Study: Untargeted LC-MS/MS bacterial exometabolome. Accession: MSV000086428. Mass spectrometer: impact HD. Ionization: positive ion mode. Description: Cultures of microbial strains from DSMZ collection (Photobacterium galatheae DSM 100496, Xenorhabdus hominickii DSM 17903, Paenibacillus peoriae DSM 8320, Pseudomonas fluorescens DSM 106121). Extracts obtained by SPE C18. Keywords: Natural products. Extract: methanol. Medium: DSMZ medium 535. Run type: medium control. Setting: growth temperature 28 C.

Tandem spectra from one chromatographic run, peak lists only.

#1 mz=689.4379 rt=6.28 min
strong (>30%): 689.4379
medium (5-30%): 547.4700 548.4753 604.3823 605.3868
weak (<5%): 121.0604 135.0813 137.0967 219.1857 229.1252 237.1966 280.2409 311.2410 517.3232 518.3201 537.4833 549.4780 606.3881 633.3686 634.3763 686.4469 687.4479

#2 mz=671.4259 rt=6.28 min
strong (>30%): 360.2023 407.2322 671.4261
medium (5-30%): 184.8618 361.2068 408.2359 535.4706 604.3829
weak (<5%): 244.1072 362.2024 409.2412 519.2592 602.3668 605.3925 615.3594

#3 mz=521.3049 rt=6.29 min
strong (>30%): 519.2576 521.3044
medium (5-30%): 184.8591 465.2386 466.2437

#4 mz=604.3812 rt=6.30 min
strong (>30%): 602.3663 604.3810
medium (5-30%): 548.3173
weak (<5%): 519.2581 546.3027 549.3228

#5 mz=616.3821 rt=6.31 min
strong (>30%): 616.3824
medium (5-30%): 535.3219 560.3193
weak (<5%): 184.8596 504.2540 536.3270 537.3292 540.0010 561.3226 562.3309

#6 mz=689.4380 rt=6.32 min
strong (>30%): 547.4725 689.4357
medium (5-30%): 548.4705 604.3783 605.3843 633.3728 686.4423
weak (<5%): 121.0625 135.0778 137.0968 184.8598 229.1308 236.1042 237.1958 280.2447 311.2419 408.2323 517.3198 535.3262 536.3246 549.4800 551.4977 606.3848 634.3682 685.4300 687.4388

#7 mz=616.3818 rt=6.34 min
strong (>30%): 616.3816
medium (5-30%): 535.3207 560.3170
weak (<5%): 486.2426 536.3248 561.3198 562.3308

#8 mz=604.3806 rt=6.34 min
strong (>30%): 535.3224 602.3663 604.3796
medium (5-30%): 519.2589 520.2589 536.3263 546.3015

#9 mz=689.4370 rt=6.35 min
strong (>30%): 547.4698 689.4373
medium (5-30%): 535.3195 536.3262 548.4722 549.4766 619.3984 686.4435 687.4421
weak (<5%): 95.0386 121.0605 135.0793 184.8580 237.2034 280.2454 311.2451 604.3808 605.3718 618.3981 633.3729

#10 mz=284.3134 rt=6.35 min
strong (>30%): 284.3141
weak (<5%): 82.8958 85.0556 100.0313 134.9664 265.2360 282.2890

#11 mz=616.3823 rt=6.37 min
strong (>30%): 616.3820
medium (5-30%): 535.3202 560.3174
weak (<5%): 504.2526 536.3241 537.3290 561.3200 562.3312

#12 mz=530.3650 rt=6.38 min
strong (>30%): 161.0276 163.0427 181.0197 207.0386 209.0543 235.0370 253.0478 479.2530
medium (5-30%): 104.9492 120.0423 133.0236 135.0424 151.0431 153.0186 179.0395 181.0547 182.0238 184.8578 186.9655 189.0233 191.0433 208.0396 225.0534 228.9621 229.1337 235.1093 236.0397 242.8233 254.0527 263.1093 281.1191 291.1078 309.1173 309.1865 310.1142 363.1544
